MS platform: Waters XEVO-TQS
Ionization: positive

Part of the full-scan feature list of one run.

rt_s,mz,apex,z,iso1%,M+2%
128,833.423,4.1e7,-,-,-
128,694.276,3.9e7,-,-,-
128,834.127,3.2e7,-,-,-
128,714.821,3.1e7,-,-,-
128,515.765,3.0e7,-,-,-
128,834.319,2.7e7,-,-,-
129,487.539,4.2e7,-,-,-
129,609.213,3.1e7,-,-,-
129,760.649,2.9e7,-,-,-
130,760.969,2.7e7,-,-,-
131,459.633,3.7e7,-,-,-
133,833.359,4.0e7,-,-,-
133,686.851,2.6e7,-,-,-
134,694.340,3.8e7,-,-,-
135,326.694,4.1e7,-,-,-
135,326.822,3.9e7,-,-,-
135,326.630,3.6e7,-,-,-
135,327.142,3.5e7,-,-,-
135,327.206,3.2e7,-,-,-
136,757.193,3.4e7,-,-,-
136,388.267,2.9e7,-,-,-
137,388.139,3.1e7,-,-,-
138,326.310,3.2e7,-,-,-
139,388.203,3.0e7,-,-,-
139,388.075,2.9e7,-,-,-
142,362.537,4.1e7,-,-,-
144,239.775,3.3e7,-,-,-
145,240.351,3.1e7,-,-,-
150,288.035,5.0e7,-,-,-
150,287.971,5.0e7,-,-,-
150,288.355,4.4e7,-,-,-
150,287.715,4.2e7,-,-,-
151,288.291,5.0e7,-,-,-
151,287.651,3.1e7,-,-,-
152,288.099,4.9e7,-,-,-
152,288.163,4.5e7,-,-,-
152,287.843,4.3e7,-,-,-
153,287.907,4.7e7,-,-,-
153,288.227,4.6e7,-,-,-
153,287.779,4.3e7,-,-,-
153,288.419,3.6e7,-,-,-
158,757.193,3.2e7,-,-,-
162,709.061,3.2e7,-,-,-
163,686.531,2.7e7,-,-,-
164,326.310,3.2e7,-,-,-
167,686.595,2.8e7,-,-,-
169,834.063,3.3e7,-,-,-
170,734.023,2.9e7,-,-,-
177,760.073,4.5e7,-,-,-
178,760.265,3.8e7,-,-,-
178,686.659,3.5e7,-,-,-
180,683.203,5.0e7,-,-,-
182,760.201,4.0e7,-,-,-
184,612.285,4.9e7,-,-,-
185,609.213,5.5e7,-,-,-
185,326.566,3.9e7,-,-,-
186,612.157,5.5e7,-,-,-
186,686.339,4.2e7,-,-,-
186,733.767,4.1e7,-,-,-
186,833.103,4.0e7,-,-,-
186,733.831,3.8e7,-,-,-
187,833.039,4.3e7,-,-,-
187,327.014,4.0e7,-,-,-
187,327.078,3.8e7,-,-,-
188,831.311,4.9e7,-,-,-
190,831.375,5.5e7,-,-,-
191,536.247,4.2e7,-,-,-
192,831.247,4.5e7,-,-,-
193,535.991,6.4e7,-,-,-
193,359.465,6.1e7,-,-,-
193,326.502,4.2e7,-,-,-
193,326.950,4.0e7,-,-,-
193,686.403,3.8e7,-,-,-
193,760.201,3.8e7,-,-,-
194,535.799,6.7e7,-,-,-
194,612.093,6.1e7,-,-,-
194,326.886,4.1e7,-,-,-
194,326.758,3.7e7,-,-,-
195,535.927,6.3e7,-,-,-
195,535.543,6.0e7,-,-,-
195,535.415,5.3e7,-,-,-
195,240.351,3.9e7,-,-,-
196,535.671,6.2e7,-,-,-
196,535.607,6.1e7,-,-,-
196,240.031,4.5e7,-,-,-
196,694.276,4.0e7,-,-,-
198,535.863,6.5e7,-,-,-
198,612.221,5.1e7,-,-,-
198,760.009,4.6e7,-,-,-
198,239.967,4.6e7,-,-,-
198,239.903,4.4e7,-,-,-
199,535.735,6.5e7,-,-,-
199,535.479,5.9e7,-,-,-
199,240.223,4.6e7,-,-,-
200,536.119,5.3e7,-,-,-
200,240.095,4.4e7,-,-,-
200,536.311,4.2e7,-,-,-
201,135.639,5.4e7,-,-,-
201,536.183,5.0e7,-,-,-
201,334.567,4.7e7,-,-,-
201,535.351,4.5e7,-,-,-
201,612.349,4.2e7,-,-,-
202,827.790,8.5e7,-,-,-
202,827.662,8.1e7,-,-,-
202,827.854,8.1e7,-,-,-
202,827.534,7.8e7,-,-,-
202,827.598,7.8e7,-,-,-
202,827.726,7.6e7,-,-,-
202,827.470,7.4e7,-,-,-
202,827.918,7.3e7,-,-,-
202,827.406,7.0e7,-,-,-
202,827.982,6.7e7,-,-,-
202,136.023,6.6e7,-,-,-
202,827.342,6.6e7,-,-,-
202,828.046,6.6e7,-,-,-
202,136.087,6.3e7,-,-,-
202,828.110,6.3e7,-,-,-
202,135.895,6.2e7,-,-,-
202,536.055,6.1e7,-,-,-
202,135.959,5.9e7,-,-,-
202,135.703,5.7e7,-,-,-
202,136.151,5.6e7,-,-,-
202,513.589,4.6e7,-,-,-
202,240.159,4.4e7,-,-,-
203,239.839,4.0e7,-,-,-
204,751.688,1.3e8,-,-,-
204,751.752,1.3e8,-,-,-
204,751.880,1.3e8,-,-,-
204,751.944,1.3e8,-,-,-
204,751.816,1.3e8,-,-,-
204,240.287,4.3e7,-,-,-
206,751.304,1.3e8,-,-,-
206,751.368,1.3e8,-,-,-
206,751.432,1.3e8,-,-,-
206,751.496,1.3e8,-,-,-
206,751.560,1.3e8,-,-,-
206,752.264,1.3e8,-,-,-
206,751.624,1.3e8,-,-,-
206,752.008,1.3e8,-,-,-
206,752.072,1.3e8,-,-,-
206,752.136,1.3e8,-,-,-
206,752.200,1.3e8,-,-,-
207,753.032,1.3e8,-,-,-
207,752.968,1.3e8,-,-,-
207,752.904,1.3e8,-,-,-
207,752.776,1.3e8,-,-,-
207,752.712,1.3e8,-,-,-
207,751.240,1.3e8,-,-,-
207,752.648,1.3e8,-,-,-
207,752.584,1.3e8,-,-,-
207,752.520,1.3e8,-,-,-
207,752.840,1.3e8,-,-,-
207,752.328,1.3e8,-,-,-
207,752.392,1.3e8,-,-,-
207,752.456,1.3e8,-,-,-
207,753.096,1.3e8,-,-,-
207,751.176,1.3e8,-,-,-
207,753.160,1.3e8,-,-,-
207,753.224,1.1e8,-,-,-
207,753.288,8.9e7,-,-,-
210,733.255,5.9e7,-,-,-
211,714.885,1.3e8,-,-,-
211,714.821,1.3e8,-,-,-
211,714.437,1.3e8,-,-,-
211,714.501,1.3e8,-,-,-
211,714.565,1.3e8,-,-,-
211,714.629,1.3e8,-,-,-
211,714.693,1.3e8,-,-,-
211,714.757,1.3e8,-,-,-
212,714.949,1.3e8,-,-,-
212,715.013,1.3e8,-,-,-
212,715.077,1.3e8,-,-,-
212,714.373,1.3e8,-,-,-
214,715.141,1.3e8,-,-,-
214,715.205,1.3e8,-,-,-
214,715.269,1.3e8,-,-,-
214,714.245,1.3e8,-,-,-
214,714.309,1.3e8,-,-,-
214,715.397,1.3e8,-,-,-
214,714.181,1.2e8,-,-,-
214,715.461,1.2e8,-,-,-
214,716.101,8.5e7,-,-,-
214,716.165,7.7e7,-,-,-
214,714.117,7.2e7,-,-,-
214,226.782,7.2e7,-,-,-
214,226.846,7.1e7,-,-,-
214,226.974,7.0e7,-,-,-
214,226.654,6.8e7,-,-,-
214,226.718,6.5e7,-,-,-
214,716.357,4.4e7,-,-,-
215,715.333,1.3e8,-,-,-
215,715.589,1.3e8,-,-,-
215,715.653,1.2e8,-,-,-
215,715.717,1.2e8,-,-,-
215,715.525,1.2e8,-,-,-
215,715.781,1.2e8,-,-,-
215,715.845,1.2e8,-,-,-
215,201.948,1.1e8,-,-,-
215,715.909,1.1e8,-,-,-
215,202.204,1.1e8,-,-,-
215,202.140,1.1e8,-,-,-
215,201.820,1.1e8,-,-,-
215,202.076,1.1e8,-,-,-
215,715.973,1.1e8,-,-,-
215,202.012,1.0e8,-,-,-
215,202.268,1.0e8,-,-,-
215,201.884,9.8e7,-,-,-
215,201.756,9.7e7,-,-,-
215,201.692,9.5e7,-,-,-
215,202.332,8.4e7,-,-,-
215,201.628,7.1e7,-,-,-
215,201.564,7.0e7,-,-,-
215,716.229,6.5e7,-,-,-
215,716.293,5.3e7,-,-,-
215,716.421,4.1e7,-,-,-
216,716.037,1.0e8,-,-,-
219,733.319,4.6e7,-,-,-
220,733.383,4.6e7,-,-,-
220,733.703,3.9e7,-,-,-
220,240.159,3.2e7,-,-,-
225,714.757,1.3e8,-,-,-
229,737.863,4.4e7,-,-,-
229,737.415,4.2e7,-,-,-
231,737.607,4.7e7,-,-,-
232,737.799,4.7e7,-,-,-
232,737.735,4.6e7,-,-,-
232,737.543,4.6e7,-,-,-
232,737.671,4.5e7,-,-,-
232,737.479,4.5e7,-,-,-
232,327.142,4.1e7,-,-,-
232,738.055,4.0e7,-,-,-
233,737.927,4.6e7,-,-,-
233,750.600,3.5e7,-,-,-
234,737.991,4.3e7,-,-,-
234,737.351,4.0e7,-,-,-
234,736.839,3.7e7,-,-,-
235,737.287,3.9e7,-,-,-
235,750.792,3.7e7,-,-,-
235,737.223,3.6e7,-,-,-
235,736.903,3.5e7,-,-,-
236,736.647,3.5e7,-,-,-
241,736.775,3.4e7,-,-,-
241,240.223,3.3e7,-,-,-
242,750.664,4.0e7,-,-,-
249,239.967,3.0e7,-,-,-
250,359.465,5.4e7,-,-,-
252,834.063,3.1e7,-,-,-
256,147.928,1.1e8,-,-,-
256,148.056,1.1e8,-,-,-
256,147.992,1.1e8,-,-,-
256,147.800,1.1e8,-,-,-
256,147.864,1.1e8,-,-,-
256,148.184,1.0e8,-,-,-
256,147.736,1.0e8,-,-,-
256,148.120,1.0e8,-,-,-
256,147.672,9.9e7,-,-,-
256,147.608,9.0e7,-,-,-
256,148.248,8.3e7,-,-,-
256,147.544,7.7e7,-,-,-
256,148.312,6.2e7,-,-,-
256,147.480,6.1e7,-,-,-
256,240.287,2.9e7,-,-,-
263,831.247,3.2e7,-,-,-
264,326.310,3.2e7,-,-,-
264,240.287,2.9e7,-,-,-
267,327.142,3.4e7,-,-,-
267,760.265,3.4e7,-,-,-
268,733.703,4.2e7,-,-,-
268,515.701,3.1e7,-,-,-
268,686.403,2.9e7,-,-,-
269,459.633,3.1e7,-,-,-
272,757.193,2.9e7,-,-,-
273,240.223,3.2e7,-,-,-
274,612.157,3.1e7,-,-,-
275,513.589,3.8e7,-,-,-
276,733.959,3.4e7,-,-,-
280,834.127,2.9e7,-,-,-
283,239.903,3.2e7,-,-,-
291,103.892,1.3e8,-,-,-
291,104.020,1.3e8,-,-,-
291,104.084,1.3e8,-,-,-
291,103.828,1.3e8,-,-,-
291,103.956,1.3e8,-,-,-
291,104.148,1.3e8,-,-,-
291,103.700,1.3e8,-,-,-
291,103.572,1.0e8,-,-,-
291,104.340,8.4e7,-,-,-
291,103.508,7.0e7,-,-,-
291,104.404,3.9e7,-,-,-
292,103.764,1.3e8,-,-,-
292,104.212,1.3e8,-,-,-
292,103.636,1.2e8,-,-,-
292,104.276,1.2e8,-,-,-
295,515.701,2.9e7,-,-,-
297,612.157,3.2e7,-,-,-
299,714.629,3.0e7,-,-,-
303,459.633,3.0e7,-,-,-
305,327.206,2.9e7,-,-,-
307,714.565,3.0e7,-,-,-
311,757.193,2.8e7,-,-,-
317,760.329,3.1e7,-,-,-
323,729.990,4.6e7,-,-,-
323,714.629,3.0e7,-,-,-
324,686.403,2.9e7,-,-,-
325,714.437,2.6e7,-,-,-
330,757.193,2.8e7,-,-,-
332,686.851,2.7e7,-,-,-
333,686.531,2.9e7,-,-,-
333,834.191,2.6e7,-,-,-
335,240.351,3.0e7,-,-,-
338,686.723,2.7e7,-,-,-
340,612.221,2.8e7,-,-,-
343,694.340,2.8e7,-,-,-
349,760.457,2.7e7,-,-,-
351,709.061,3.3e7,-,-,-
351,714.565,3.0e7,-,-,-
356,686.787,2.7e7,-,-,-
363,734.023,3.0e7,-,-,-
363,834.191,2.7e7,-,-,-
365,834.127,3.1e7,-,-,-
365,714.885,2.8e7,-,-,-
367,714.501,2.8e7,-,-,-
367,609.213,2.6e7,-,-,-
372,239.839,2.8e7,-,-,-
372,686.595,2.7e7,-,-,-
376,326.310,3.1e7,-,-,-
379,327.206,2.9e7,-,-,-
379,694.340,2.8e7,-,-,-
381,733.895,3.6e7,-,-,-
383,760.649,2.7e7,-,-,-
383,239.775,2.7e7,-,-,-
384,709.061,3.0e7,-,-,-
387,694.340,2.6e7,-,-,-
392,760.521,2.8e7,-,-,-
392,714.757,2.7e7,-,-,-
397,760.585,2.7e7,-,-,-
399,734.023,3.1e7,-,-,-
400,760.393,2.8e7,-,-,-
400,834.127,2.7e7,-,-,-
401,609.213,3.4e7,-,-,-
405,240.351,2.9e7,-,-,-
405,760.457,2.9e7,-,-,-
412,240.287,3.3e7,-,-,-
412,694.340,3.0e7,-,-,-
412,686.403,2.9e7,-,-,-
416,239.839,3.3e7,-,-,-
416,834.063,3.0e7,-,-,-
418,125.974,1.0e8,-,-,-
418,125.718,9.9e7,-,-,-
418,126.102,9.4e7,-,-,-
418,126.166,8.4e7,-,-,-
418,125.462,7.4e7,-,-,-
418,612.157,3.3e7,-,-,-
418,686.467,2.7e7,-,-,-
419,125.526,8.5e7,-,-,-
419,125.398,6.2e7,-,-,-
419,126.230,4.8e7,-,-,-
420,126.038,1.1e8,-,-,-
420,125.654,9.1e7,-,-,-
420,125.590,9.0e7,-,-,-
421,125.910,1.0e8,-,-,-
421,125.846,1.0e8,-,-,-
421,125.782,1.0e8,-,-,-
428,326.310,3.3e7,-,-,-
431,359.465,4.4e7,-,-,-
431,757.193,3.0e7,-,-,-
433,686.403,3.0e7,-,-,-
434,760.329,2.9e7,-,-,-
439,834.127,2.9e7,-,-,-
443,327.206,2.9e7,-,-,-
451,239.839,3.1e7,-,-,-
452,757.193,3.2e7,-,-,-
452,240.351,3.1e7,-,-,-
453,686.403,3.0e7,-,-,-
459,694.340,3.1e7,-,-,-
459,714.757,2.9e7,-,-,-
460,834.127,3.1e7,-,-,-
461,609.213,3.7e7,-,-,-
463,714.693,2.8e7,-,-,-
468,734.023,3.4e7,-,-,-
468,714.821,2.9e7,-,-,-
469,760.393,2.7e7,-,-,-
471,760.457,2.6e7,-,-,-
474,239.775,2.8e7,-,-,-
477,760.329,2.7e7,-,-,-
478,834.127,2.8e7,-,-,-
478,714.565,2.8e7,-,-,-
478,709.061,2.7e7,-,-,-
480,686.403,2.9e7,-,-,-
485,172.954,3.2e7,-,-,-
488,173.018,3.9e7,-,-,-
488,172.890,3.7e7,-,-,-
488,172.826,3.6e7,-,-,-
488,173.146,3.6e7,-,-,-
488,173.082,3.5e7,-,-,-
488,173.210,3.3e7,-,-,-
488,172.762,3.3e7,-,-,-
490,694.340,2.9e7,-,-,-
494,714.629,3.0e7,-,-,-
497,326.310,2.8e7,-,-,-
